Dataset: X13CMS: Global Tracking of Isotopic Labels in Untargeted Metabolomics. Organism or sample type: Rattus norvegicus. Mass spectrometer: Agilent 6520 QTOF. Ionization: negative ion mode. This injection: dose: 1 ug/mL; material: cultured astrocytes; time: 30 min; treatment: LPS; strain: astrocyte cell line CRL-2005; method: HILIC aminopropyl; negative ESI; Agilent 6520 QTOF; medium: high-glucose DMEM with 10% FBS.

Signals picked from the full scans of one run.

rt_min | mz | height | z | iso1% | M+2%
1.91 | 766.379 | 2.3e3 | - | - | -
1.91 | 401.315 | 2.3e3 | - | - | -
1.91 | 614.537 | 2.2e3 | - | - | -
1.93 | 230.985 | 3.9e3 | - | - | -
1.93 | 267.230 | 3.7e3 | - | - | -
1.93 | 360.136 | 3.3e3 | - | - | -
1.93 | 734.405 | 3.1e3 | - | - | -
1.93 | 377.220 | 2.5e3 | - | - | -
1.93 | 777.401 | 2.4e3 | - | - | -
1.93 | 242.214 | 2.3e3 | - | - | -
1.94 | 335.111 | 5.5e3 | - | - | -
1.94 | 480.297 | 5.5e3 | 1 | 47 | -
1.94 | 120.018 | 3.8e3 | - | - | -
1.94 | 130.085 | 3.4e3 | - | - | -
1.94 | 228.199 | 2.6e3 | - | - | -
1.96 | 319.120 | 3.7e3 | - | - | -
1.96 | 334.132 | 3.7e3 | - | - | -
1.96 | 180.054 | 2.2e3 | - | - | -
1.98 | 75.962 | 3.3e3 | - | - | -
1.98 | 488.301 | 2.9e3 | - | - | -
1.98 | 116.956 | 2.9e3 | - | - | -
1.98 | 349.111 | 2.3e3 | - | - | -
1.99 | 401.237 | 6.9e3 | - | - | -
1.99 | 194.056 | 4.5e3 | - | - | -
1.99 | 344.983 | 3.9e3 | - | - | -
1.99 | 225.075 | 3.7e3 | - | - | -
1.99 | 261.055 | 3.3e3 | - | - | -
1.99 | 180.992 | 3.1e3 | - | - | -
1.99 | 131.037 | 3.1e3 | - | - | -
1.99 | 265.138 | 3.0e3 | - | - | -
1.99 | 791.520 | 2.4e3 | - | - | -
2.01 | 220.063 | 4.3e3 | - | - | -
2.01 | 276.094 | 3.9e3 | - | - | -
2.01 | 171.099 | 3.5e3 | - | - | -
2.01 | 74.994 | 3.5e3 | - | - | -
2.01 | 43.020 | 2.7e3 | - | - | -
2.01 | 288.075 | 2.4e3 | - | - | -
2.01 | 377.224 | 2.4e3 | - | - | -
2.01 | 337.195 | 2.3e3 | - | - | -
2.02 | 98.025 | 6.0e3 | - | - | -
2.02 | 195.039 | 3.8e3 | - | - | -
2.02 | 283.116 | 3.7e3 | - | - | -
2.04 | 374.217 | 7.6e3 | - | - | -
2.04 | 526.288 | 6.5e3 | 1 | 44 | -
2.04 | 116.070 | 3.9e3 | - | - | -
2.04 | 261.132 | 3.4e3 | - | - | -
2.04 | 376.214 | 3.3e3 | - | - | -
2.04 | 286.045 | 2.7e3 | - | - | -
2.04 | 253.069 | 2.7e3 | - | - | -
2.04 | 525.275 | 2.7e3 | - | - | -
2.04 | 350.109 | 2.2e3 | - | - | -
2.05 | 165.054 | 9.3e3 | - | - | -
2.05 | 275.105 | 7.6e3 | - | - | -
2.05 | 289.117 | 5.3e3 | - | - | -
2.05 | 351.096 | 4.2e3 | - | - | -
2.05 | 339.215 | 4.0e3 | - | - | -
2.05 | 178.078 | 3.1e3 | - | - | -
2.05 | 154.059 | 3.1e3 | - | - | -
2.05 | 155.946 | 3.0e3 | - | - | -
2.07 | 334.138 | 3.7e3 | - | - | -
2.07 | 136.989 | 3.1e3 | - | - | -
2.08 | 487.299 | 8.6e3 | - | - | -
2.08 | 524.271 | 7.1e3 | - | - | -
2.08 | 277.119 | 5.0e3 | - | - | -
2.08 | 349.107 | 2.8e3 | - | - | -
2.08 | 330.992 | 2.6e3 | - | - | -
2.10 | 436.276 | 4.1e3 | - | - | -
2.10 | 136.936 | 3.6e3 | - | - | -
2.10 | 112.041 | 2.5e3 | - | - | -
2.10 | 202.057 | 2.2e3 | - | - | -
2.12 | 234.077 | 7.1e3 | - | - | -
2.12 | 452.290 | 6.0e3 | - | - | -
2.12 | 249.037 | 4.1e3 | - | - | -
2.12 | 114.055 | 3.2e3 | - | - | -
2.12 | 366.154 | 2.9e3 | - | - | -
2.12 | 183.016 | 2.4e3 | - | - | -
2.13 | 196.993 | 4.6e3 | - | - | -
2.13 | 465.300 | 4.3e3 | 1 | 43 | -
2.13 | 205.053 | 3.2e3 | - | - | -
2.13 | 208.933 | 2.9e3 | - | - | -
2.13 | 344.987 | 2.8e3 | - | - | -
2.15 | 193.102 | 8.5e3 | - | - | -
2.15 | 124.006 | 2.4e3 | - | - | -
2.16 | 321.206 | 8.4e3 | - | - | -
2.16 | 253.018 | 7.1e3 | - | - | -
2.16 | 232.923 | 5.2e3 | - | - | -
2.16 | 211.063 | 5.0e3 | - | - | -
2.16 | 451.150 | 4.1e3 | - | - | -
2.16 | 192.069 | 3.5e3 | - | - | -
2.16 | 223.056 | 2.6e3 | - | - | -
2.16 | 236.032 | 2.3e3 | - | - | -
2.18 | 250.073 | 3.7e3 | - | - | -
2.18 | 147.033 | 3.6e3 | - | - | -
2.18 | 200.057 | 3.4e3 | - | - | -
2.18 | 247.112 | 3.2e3 | - | - | -
2.18 | 254.218 | 2.3e3 | - | - | -
2.19 | 151.040 | 8.0e3 | - | - | -
2.19 | 235.115 | 6.6e3 | - | - | -
2.19 | 263.052 | 4.2e3 | - | - | -
2.19 | 181.058 | 3.3e3 | - | - | -
2.19 | 453.278 | 2.2e3 | - | - | -
2.21 | 417.070 | 4.0e3 | - | - | -
2.21 | 78.035 | 3.4e3 | - | - | -
2.21 | 131.040 | 2.7e3 | - | - | -
2.21 | 746.403 | 2.2e3 | - | - | -
2.23 | 103.050 | 4.8e3 | - | - | -
2.23 | 337.201 | 4.4e3 | - | - | -
2.23 | 421.222 | 4.2e3 | - | - | -
2.23 | 381.231 | 3.6e3 | - | - | -
2.23 | 462.959 | 2.4e3 | - | - | -
2.24 | 150.022 | 1.0e4 | - | - | -
2.24 | 234.920 | 2.5e3 | - | - | -
2.24 | 433.145 | 2.3e3 | - | - | -
2.26 | 277.115 | 4.6e3 | - | - | -
2.26 | 217.027 | 3.9e3 | - | - | -
2.26 | 475.237 | 2.6e3 | - | - | -
2.26 | 180.061 | 2.2e3 | - | - | -
2.27 | 236.030 | 2.4e3 | - | - | -
2.27 | 258.073 | 2.2e3 | - | - | -
2.29 | 235.174 | 2.7e3 | - | - | -
2.30 | 225.070 | 3.4e3 | - | - | -
2.30 | 367.213 | 2.4e3 | - | - | -
2.30 | 248.063 | 2.2e3 | - | - | -
2.32 | 307.191 | 4.7e3 | - | - | -
2.32 | 204.121 | 3.5e3 | - | - | -
2.32 | 473.202 | 3.3e3 | - | - | -
2.32 | 450.255 | 2.2e3 | - | - | -
2.33 | 217.032 | 3.5e3 | - | - | -
2.33 | 287.082 | 3.0e3 | - | - | -
2.35 | 246.075 | 3.6e3 | - | - | -
2.35 | 377.284 | 2.5e3 | - | - | -
2.35 | 286.046 | 2.4e3 | - | - | -
2.35 | 373.112 | 2.4e3 | - | - | -
2.35 | 199.165 | 2.2e3 | - | - | -
2.37 | 357.135 | 3.2e3 | - | - | -
2.37 | 151.046 | 2.7e3 | - | - | -
2.38 | 337.196 | 3.8e3 | - | - | -
2.38 | 261.060 | 3.1e3 | - | - | -
2.40 | 249.037 | 4.5e3 | - | - | -
2.40 | 211.130 | 3.9e3 | - | - | -
2.40 | 195.043 | 3.7e3 | - | - | -
2.40 | 334.136 | 2.5e3 | - | - | -
2.40 | 433.139 | 2.4e3 | - | - | -
2.41 | 475.229 | 3.4e3 | - | - | -
2.43 | 221.053 | 6.4e3 | - | - | -
2.43 | 353.196 | 6.1e3 | - | - | -
2.43 | 356.046 | 5.3e3 | - | - | -
2.43 | 397.220 | 2.8e3 | - | - | -
2.43 | 174.059 | 2.5e3 | - | - | -
2.43 | 200.164 | 2.3e3 | - | - | -
2.44 | 367.219 | 2.3e3 | - | - | -
2.46 | 282.107 | 3.7e3 | - | - | -
2.46 | 195.048 | 3.4e3 | - | - | -
2.46 | 431.206 | 3.2e3 | - | - | -
2.46 | 344.141 | 2.8e3 | - | - | -
2.46 | 283.094 | 2.6e3 | - | - | -
2.46 | 251.103 | 2.5e3 | - | - | -
2.46 | 776.538 | 2.5e3 | 1 | 67 | -
2.46 | 804.560 | 2.4e3 | 1 | 49 | -
2.48 | 287.086 | 7.2e3 | - | - | -
2.48 | 566.340 | 7.0e3 | 1 | 33 | -
2.48 | 459.198 | 6.1e3 | 1 | 37 | -
2.48 | 568.352 | 5.3e3 | - | - | -
2.48 | 231.081 | 5.1e3 | - | - | -
2.48 | 301.235 | 4.5e3 | - | - | -
2.48 | 165.023 | 3.8e3 | - | - | -
2.48 | 122.974 | 3.3e3 | - | - | -
2.48 | 332.062 | 3.0e3 | - | - | -
2.48 | 239.061 | 2.5e3 | - | - | -
2.48 | 329.265 | 2.3e3 | - | - | -
2.49 | 247.049 | 8.0e3 | - | - | -
2.49 | 277.059 | 5.3e3 | - | - | -
2.49 | 681.291 | 3.8e3 | 1 | 45 | -
2.49 | 409.221 | 2.7e3 | - | - | -
2.49 | 332.058 | 2.4e3 | - | - | -
2.49 | 588.319 | 2.4e3 | - | - | -
2.51 | 274.060 | 4.3e3 | - | - | -
2.51 | 353.133 | 2.5e3 | - | - | -
2.52 | 211.069 | 7.0e3 | - | - | -
2.52 | 341.190 | 2.7e3 | - | - | -
2.52 | 818.562 | 2.2e3 | - | - | -
2.54 | 580.352 | 4.1e3 | - | - | -
2.55 | 357.140 | 5.8e3 | - | - | -
2.55 | 353.200 | 5.2e3 | - | - | -
2.55 | 127.000 | 3.2e3 | - | - | -
2.55 | 205.157 | 2.6e3 | - | - | -
2.55 | 552.321 | 2.6e3 | - | - | -
2.58 | 241.080 | 9.9e3 | - | - | -
2.58 | 136.989 | 3.7e3 | - | - | -
2.60 | 340.199 | 9.8e3 | - | - | -
2.60 | 304.079 | 3.6e3 | - | - | -
2.60 | 341.195 | 3.5e3 | - | - | -
2.60 | 289.111 | 3.0e3 | - | - | -
2.60 | 137.081 | 2.8e3 | - | - | -
2.60 | 253.071 | 2.7e3 | - | - | -
2.62 | 309.171 | 6.8e3 | - | - | -
2.65 | 279.157 | 3.6e3 | - | - | -
2.66 | 301.102 | 4.8e3 | - | - | -
2.68 | 181.059 | 2.4e3 | - | - | -
2.71 | 156.999 | 6.2e3 | - | - | -
2.71 | 194.936 | 3.9e3 | - | - | -
2.71 | 234.081 | 3.3e3 | - | - | -
2.73 | 134.972 | 6.7e3 | - | - | -
2.73 | 225.089 | 4.6e3 | - | - | -
2.73 | 116.960 | 3.4e3 | - | - | -
2.74 | 286.100 | 5.2e3 | - | - | -
2.74 | 255.027 | 3.2e3 | - | - | -
2.76 | 344.980 | 3.4e3 | - | - | -
2.76 | 289.107 | 2.3e3 | - | - | -
2.80 | 695.304 | 6.7e3 | 1 | 40 | -
2.80 | 357.149 | 5.2e3 | - | - | -
2.80 | 816.566 | 2.3e3 | 1 | 65 | -
2.82 | 790.547 | 3.5e3 | 1 | 62 | -
2.82 | 818.572 | 3.4e3 | 1 | 59 | -
2.82 | 844.592 | 2.9e3 | 1 | 47 | -
2.85 | 344.987 | 2.6e3 | - | - | -
2.88 | 239.070 | 2.6e3 | - | - | -
2.90 | 292.889 | 2.3e3 | - | - | -
2.91 | 176.983 | 5.1e3 | - | - | -
2.91 | 257.062 | 3.3e3 | - | - | -
2.91 | 310.900 | 2.4e3 | - | - | -
2.93 | 225.083 | 4.1e3 | - | - | -
2.94 | 311.286 | 3.2e3 | - | - | -
2.94 | 147.033 | 2.6e3 | - | - | -
2.94 | 305.098 | 2.2e3 | - | - | -
2.96 | 533.238 | 2.5e3 | - | - | -
2.99 | 287.091 | 4.2e3 | - | - | -
2.99 | 244.030 | 2.4e3 | - | - | -
3.01 | 227.066 | 6.4e3 | - | - | -
3.01 | 251.115 | 2.2e3 | - | - | -
3.02 | 158.044 | 3.0e3 | - | - | -
3.07 | 245.021 | 9.7e3 | - | - | -
3.07 | 294.981 | 3.5e3 | - | - | -
3.07 | 582.355 | 2.6e3 | - | - | -
3.07 | 180.056 | 2.4e3 | - | - | -
3.07 | 290.061 | 2.2e3 | - | - | -
3.08 | 230.985 | 3.0e3 | - | - | -
3.08 | 192.066 | 2.2e3 | - | - | -
3.10 | 189.039 | 3.8e3 | - | - | -
3.10 | 519.223 | 3.5e3 | - | - | -
3.10 | 255.083 | 2.6e3 | - | - | -
3.10 | 249.038 | 2.2e3 | - | - | -
3.10 | 307.156 | 2.2e3 | - | - | -
3.12 | 103.016 | 3.7e3 | - | - | -
3.19 | 263.043 | 4.6e3 | - | - | -
3.19 | 290.068 | 2.4e3 | - | - | -
3.23 | 289.102 | 2.5e3 | - | - | -
3.24 | 245.016 | 9.5e3 | - | - | -
3.24 | 162.048 | 2.3e3 | - | - | -
3.26 | 255.085 | 3.5e3 | - | - | -
3.26 | 180.991 | 2.7e3 | - | - | -
3.29 | 87.009 | 9.5e3 | - | - | -
3.29 | 298.151 | 8.2e3 | - | - | -
3.29 | 324.083 | 4.0e3 | - | - | -
3.29 | 239.073 | 2.3e3 | - | - | -
3.29 | 202.072 | 2.2e3 | - | - | -
3.30 | 357.151 | 2.5e3 | - | - | -
3.32 | 299.145 | 2.9e3 | - | - | -
3.33 | 180.997 | 2.8e3 | - | - | -
3.33 | 275.100 | 2.4e3 | - | - | -
3.35 | 117.018 | 7.6e3 | - | - | -
3.37 | 289.108 | 2.5e3 | - | - | -
3.40 | 194.060 | 3.2e3 | - | - | -
3.43 | 415.108 | 2.5e3 | - | - | -
3.44 | 275.104 | 2.3e3 | - | - | -
3.46 | 245.025 | 8.8e3 | - | - | -
3.48 | 130.085 | 2.2e3 | - | - | -
3.49 | 135.062 | 9.4e3 | - | - | -
3.49 | 99.006 | 5.1e3 | - | - | -
3.49 | 225.084 | 3.6e3 | - | - | -
3.51 | 234.083 | 3.1e3 | - | - | -
3.52 | 229.033 | 3.0e3 | - | - | -
3.54 | 195.084 | 8.2e3 | - | - | -
3.54 | 132.020 | 3.8e3 | - | - | -
3.54 | 325.074 | 2.6e3 | - | - | -
3.55 | 375.128 | 3.0e3 | - | - | -
3.55 | 289.109 | 2.4e3 | - | - | -
3.57 | 130.992 | 3.1e3 | - | - | -
3.59 | 166.957 | 2.8e3 | - | - | -
3.59 | 254.092 | 2.3e3 | - | - | -
3.60 | 225.088 | 4.5e3 | - | - | -
3.63 | 275.101 | 2.6e3 | - | - | -
3.63 | 491.316 | 2.3e3 | - | - | -
3.65 | 309.155 | 2.2e3 | - | - | -
3.66 | 56.996 | 6.1e3 | - | - | -
3.71 | 100.986 | 6.9e3 | - | - | -
3.71 | 122.967 | 3.7e3 | - | - | -
3.71 | 326.091 | 2.2e3 | - | - | -
3.74 | 351.101 | 4.7e3 | - | - | -
3.74 | 188.938 | 3.7e3 | - | - | -
3.76 | 288.105 | 6.7e3 | - | - | -
3.77 | 289.110 | 2.9e3 | - | - | -
3.81 | 203.052 | 2.3e3 | - | - | -
3.81 | 309.163 | 2.3e3 | - | - | -
3.82 | 348.128 | 2.9e3 | - | - | -
3.84 | 293.175 | 2.7e3 | - | - | -
3.84 | 239.073 | 2.6e3 | - | - | -
3.87 | 251.096 | 3.1e3 | - | - | -
3.90 | 94.005 | 6.1e3 | - | - | -
3.90 | 201.032 | 4.7e3 | - | - | -
3.91 | 289.105 | 2.6e3 | - | - | -
3.93 | 380.250 | 4.2e3 | - | - | -
3.93 | 194.060 | 2.8e3 | - | - | -
3.94 | 229.051 | 8.2e3 | - | - | -
3.94 | 194.058 | 3.1e3 | - | - | -
3.94 | 283.108 | 2.6e3 | - | - | -
3.96 | 247.053 | 6.1e3 | - | - | -
3.99 | 230.995 | 4.2e3 | - | - | -
4.01 | 163.059 | 6.8e3 | - | - | -
4.01 | 234.079 | 2.7e3 | - | - | -
4.01 | 365.260 | 2.6e3 | - | - | -
4.02 | 245.080 | 3.0e3 | - | - | -
4.02 | 274.059 | 3.0e3 | - | - | -
4.02 | 509.344 | 2.3e3 | - | - | -
4.04 | 248.978 | 7.5e3 | - | - | -
4.04 | 405.317 | 7.3e3 | 1 | 30 | -
4.05 | 312.166 | 2.6e3 | - | - | -
4.05 | 269.056 | 2.4e3 | - | - | -
4.07 | 254.092 | 3.1e3 | - | - | -
4.09 | 287.097 | 2.4e3 | - | - | -
4.10 | 223.079 | 4.8e3 | - | - | -
4.10 | 288.098 | 2.5e3 | - | - | -
4.12 | 233.053 | 7.2e3 | - | - | -
4.12 | 265.046 | 4.5e3 | - | - | -
4.13 | 269.059 | 2.3e3 | - | - | -
4.15 | 194.985 | 3.3e3 | - | - | -
4.16 | 306.055 | 9.6e3 | 1 | 16 | -
4.16 | 303.228 | 3.0e3 | - | - | -
4.16 | 146.035 | 2.7e3 | - | - | -
4.18 | 281.034 | 4.1e3 | - | - | -
4.18 | 353.210 | 2.3e3 | - | - | -
4.20 | 275.103 | 2.6e3 | - | - | -
4.21 | 107.048 | 3.3e3 | - | - | -
4.24 | 303.085 | 8.9e3 | - | - | -
4.24 | 195.077 | 3.3e3 | - | - | -
4.24 | 539.498 | 2.2e3 | - | - | -
4.26 | 163.004 | 4.2e3 | - | - | -
4.29 | 431.073 | 4.6e3 | - | - | -
4.29 | 255.033 | 2.8e3 | - | - | -
4.29 | 234.076 | 2.7e3 | - | - | -
4.30 | 181.015 | 5.3e3 | - | - | -
4.30 | 236.094 | 5.1e3 | - | - | -
4.30 | 244.064 | 3.2e3 | - | - | -
4.30 | 173.957 | 2.3e3 | - | - | -
4.32 | 226.082 | 4.0e3 | - | - | -
4.32 | 136.985 | 3.2e3 | - | - | -
4.35 | 225.090 | 6.9e3 | - | - | -
4.35 | 247.054 | 4.8e3 | - | - | -
4.37 | 233.057 | 6.0e3 | - | - | -
4.37 | 267.230 | 5.3e3 | - | - | -
4.37 | 194.056 | 2.9e3 | - | - | -
4.38 | 883.523 | 3.3e3 | - | - | -
4.40 | 203.000 | 5.3e3 | - | - | -
4.40 | 203.049 | 2.7e3 | - | - | -
4.41 | 137.968 | 3.7e3 | - | - | -
4.43 | 378.289 | 4.4e3 | - | - | -
4.45 | 136.989 | 3.0e3 | - | - | -
4.46 | 201.042 | 5.0e3 | - | - | -
4.46 | 353.212 | 3.9e3 | - | - | -
4.46 | 244.066 | 2.7e3 | - | - | -
4.49 | 173.991 | 2.4e3 | - | - | -
4.51 | 337.231 | 6.3e3 | - | - | -
4.51 | 174.985 | 2.8e3 | - | - | -
4.54 | 351.122 | 2.8e3 | - | - | -
4.55 | 481.313 | 4.7e3 | - | - | -
4.55 | 467.299 | 3.8e3 | - | - | -
4.57 | 511.467 | 8.6e3 | 1 | 37 | -
4.59 | 886.542 | 2.5e3 | - | - | -
4.60 | 254.218 | 6.5e3 | - | - | -
4.60 | 156.998 | 5.3e3 | - | - | -
4.62 | 407.295 | 3.8e3 | - | - | -
4.62 | 267.082 | 2.3e3 | - | - | -
4.65 | 245.086 | 2.3e3 | - | - | -
4.68 | 339.198 | 3.2e3 | - | - | -
4.71 | 245.023 | 4.8e3 | - | - | -
4.71 | 885.538 | 3.9e3 | - | - | -
4.73 | 457.270 | 2.6e3 | - | - | -
4.74 | 269.125 | 6.3e3 | - | - | -
4.74 | 476.316 | 3.2e3 | - | - | -
4.74 | 437.296 | 2.3e3 | - | - | -
4.76 | 287.099 | 2.2e3 | - | - | -
4.80 | 242.218 | 4.5e3 | - | - | -
4.80 | 249.159 | 3.6e3 | - | - | -
4.82 | 449.189 | 5.4e3 | 1 | 28 | -
4.82 | 194.053 | 2.6e3 | - | - | -
4.84 | 297.240 | 5.8e3 | 1 | 24 | -
4.84 | 210.994 | 2.8e3 | - | - | -
4.85 | 245.025 | 5.3e3 | - | - | -
4.85 | 218.032 | 3.0e3 | - | - | -
4.87 | 269.119 | 5.4e3 | - | - | -
4.87 | 298.113 | 4.3e3 | - | - | -
4.88 | 298.120 | 3.9e3 | - | - | -
4.88 | 429.220 | 3.5e3 | - | - | -
4.90 | 477.304 | 3.3e3 | - | - | -
4.90 | 165.018 | 2.4e3 | - | - | -
4.92 | 183.026 | 3.1e3 | - | - | -
4.92 | 202.065 | 2.5e3 | - | - | -
4.92 | 234.078 | 2.4e3 | - | - | -
4.96 | 239.197 | 4.2e3 | - | - | -
4.98 | 225.071 | 5.2e3 | - | - | -
